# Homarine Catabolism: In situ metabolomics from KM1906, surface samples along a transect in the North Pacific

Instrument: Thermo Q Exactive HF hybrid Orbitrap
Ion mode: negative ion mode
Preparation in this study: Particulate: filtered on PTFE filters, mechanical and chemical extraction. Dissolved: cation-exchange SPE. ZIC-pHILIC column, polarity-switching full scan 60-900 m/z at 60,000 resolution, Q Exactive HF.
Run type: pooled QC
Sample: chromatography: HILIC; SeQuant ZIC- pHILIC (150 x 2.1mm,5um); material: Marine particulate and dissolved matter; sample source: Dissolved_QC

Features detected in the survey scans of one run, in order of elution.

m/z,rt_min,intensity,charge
268.802,9.44,7.4e4,-
61.970,9.44,7.1e4,-
182.923,9.44,5.2e4,-
87.008,9.44,4.9e4,-
364.890,9.46,1.9e5,-
118.040,9.46,1.1e5,-
162.067,9.46,8.7e4,-
171.831,9.46,7.8e4,-
200.889,9.46,6.3e4,-
235.922,9.46,5.1e4,-
157.087,9.46,4.9e4,-
312.909,9.47,1.1e5,-
167.836,9.47,9.5e4,-
330.920,9.47,8.1e4,-
176.826,9.47,5.8e4,-
177.981,9.47,5.2e4,-
254.896,9.47,4.6e4,-
290.873,9.47,4.3e4,-
141.000,9.49,1.9e5,-
187.097,9.49,1.3e5,-
246.057,9.49,1.2e5,-
132.867,9.49,9.7e4,-
119.946,9.49,7.1e4,-
224.013,9.49,6.6e4,-
150.886,9.49,5.8e4,-
174.828,9.50,1.2e5,-
134.864,9.50,6.9e4,-
112.998,9.50,6.1e4,-
91.029,9.52,3.0e5,-
74.961,9.52,1.4e5,-
186.078,9.52,6.8e4,-
288.876,9.52,6.2e4,-
290.907,9.52,6.0e4,-
230.917,9.54,2.0e5,-
232.914,9.54,9.1e4,-
242.104,9.54,4.8e4,-
246.898,9.55,7.3e4,-
76.958,9.55,4.9e4,-
61.004,9.55,4.2e4,-
131.035,9.57,1.5e5,-
88.003,9.57,1.5e5,-
157.051,9.57,1.4e5,-
147.067,9.57,1.1e5,-
180.926,9.60,1.3e5,-
63.961,9.60,4.0e4,-
65.013,9.63,2.0e5,-
107.024,9.65,8.1e4,-
87.019,9.65,7.0e4,-
173.083,9.65,4.5e4,-
99.044,9.65,3.2e4,-
81.045,9.70,1.8e5,-
95.024,9.70,1.2e5,-
110.035,9.70,1.2e5,-
100.039,9.70,5.1e4,-
168.050,9.71,5.4e4,-
204.913,9.73,6.6e4,-
228.915,9.76,6.1e4,-
200.945,9.76,4.8e4,-
123.901,9.78,8.4e4,-
87.008,9.78,5.5e4,-
61.002,9.79,2.1e5,-
61.036,9.79,8.1e4,-
170.996,9.79,7.2e4,-
146.097,9.79,5.3e4,-
406.869,9.79,5.2e4,-
210.060,9.81,2.5e5,-
195.939,9.81,1.3e5,-
112.998,9.81,9.2e4,-
206.163,9.81,7.3e4,-
190.991,9.81,7.0e4,-
239.140,9.81,5.6e4,-
154.087,9.81,5.4e4,-
82.960,9.81,4.8e4,-
135.043,9.81,3.2e4,-
212.131,9.82,1.0e5,-
157.989,9.82,7.0e4,-
316.880,9.82,6.1e4,-
222.927,9.82,5.0e4,-
414.876,9.82,4.4e4,-
227.297,9.84,8.9e4,-
135.970,9.84,6.8e4,-
212.240,9.84,6.2e4,-
93.020,9.86,1.0e5,-
144.056,9.86,8.2e4,-
93.017,9.86,5.4e4,-
145.051,9.87,3.2e5,-
91.029,9.87,3.1e5,-
92.024,9.87,3.0e5,-
136.051,9.87,2.2e5,-
120.056,9.87,2.1e5,-
105.045,9.87,2.1e5,-
148.051,9.87,2.1e5,-
118.040,9.87,2.0e5,-
157.051,9.87,1.9e5,-
171.067,9.87,1.7e5,-
131.036,9.87,1.7e5,-
159.067,9.87,1.6e5,-
162.067,9.87,1.4e5,-
121.051,9.87,1.3e5,-
123.056,9.87,1.3e5,-
186.078,9.87,1.2e5,-
124.051,9.87,1.1e5,-
177.078,9.87,9.1e4,-
61.998,9.89,2.4e5,-
146.072,9.89,8.1e4,-
122.071,9.92,6.6e4,-
135.035,9.92,6.3e4,-
212.236,9.95,1.6e5,-
177.981,9.95,9.6e4,-
293.177,9.95,7.8e4,-
167.057,9.96,3.2e5,-
212.241,9.96,1.0e5,-
212.134,9.96,9.5e4,-
283.638,9.96,7.8e4,-
298.914,9.96,6.8e4,-
283.630,9.96,6.7e4,-
61.018,9.98,3.1e5,-
211.912,9.98,2.7e5,-
160.038,9.98,8.7e4,-
146.024,9.98,5.4e4,-
127.050,9.98,4.9e4,-
268.909,9.98,4.7e4,-
212.132,10.01,1.2e5,-
111.055,10.01,1.0e5,-
177.992,10.01,8.2e4,-
157.012,10.03,9.0e4,-
141.001,10.04,2.9e5,-
100.039,10.04,5.9e4,-
147.067,10.06,9.2e4,-
96.008,10.06,5.9e4,-
143.071,10.06,4.0e4,-
120.056,10.07,2.9e5,-
131.036,10.07,2.8e5,-
163.062,10.07,2.6e5,-
105.045,10.07,2.5e5,-
118.040,10.07,2.5e5,-
130.040,10.07,2.5e5,-
150.067,10.07,2.1e5,-
121.051,10.07,2.0e5,-
134.035,10.07,1.9e5,-
107.043,10.07,1.8e5,-
161.046,10.07,8.1e4,-
122.072,10.07,6.1e4,-
93.018,10.07,5.8e4,-
293.176,10.07,5.2e4,-
135.970,10.07,4.9e4,-
184.938,10.10,6.5e4,-
222.927,10.12,8.5e4,-
473.283,10.12,6.0e4,-
85.028,10.14,2.4e5,-
227.297,10.14,1.0e5,-
101.023,10.15,7.2e4,-
177.495,10.15,6.6e4,-
215.083,10.17,7.0e4,-
117.018,10.17,6.5e4,-
356.862,10.17,5.9e4,-
199.170,10.18,9.2e4,-
212.016,10.18,8.8e4,-
96.008,10.20,5.1e4,-
122.035,10.21,6.8e4,-
110.035,10.21,6.0e4,-
139.978,10.21,4.3e4,-
251.995,10.23,1.4e5,-
212.019,10.23,1.0e5,-
291.988,10.23,6.7e4,-
162.067,10.23,5.1e4,-
82.029,10.25,1.4e5,-
136.051,10.25,9.3e4,-
74.992,10.25,6.2e4,-
328.880,10.25,5.4e4,-
190.930,10.25,5.2e4,-
244.906,10.25,4.8e4,-
83.024,10.26,3.3e5,-
184.938,10.26,5.9e4,-
357.960,10.26,4.5e4,-
473.284,10.26,4.1e4,-
61.018,10.28,2.4e5,-
403.979,10.28,1.7e5,-
195.906,10.28,9.9e4,-
334.896,10.30,6.9e4,-
184.991,10.30,5.3e4,-
71.013,10.31,3.3e5,-
156.951,10.31,5.9e4,-
93.008,10.33,5.0e4,-
227.299,10.34,8.7e4,-
157.989,10.34,6.2e4,-
436.859,10.36,6.7e4,-
406.869,10.38,8.0e4,-
256.237,10.38,6.7e4,-
173.961,10.38,4.4e4,-
215.083,10.38,3.8e4,-
91.029,10.39,3.2e5,-
68.013,10.39,2.4e5,-
65.013,10.39,2.3e5,-
120.056,10.39,1.9e5,-
123.055,10.39,1.8e5,-
110.035,10.39,1.3e5,-
111.055,10.39,1.2e5,-
124.051,10.39,1.1e5,-
189.078,10.39,9.6e4,-
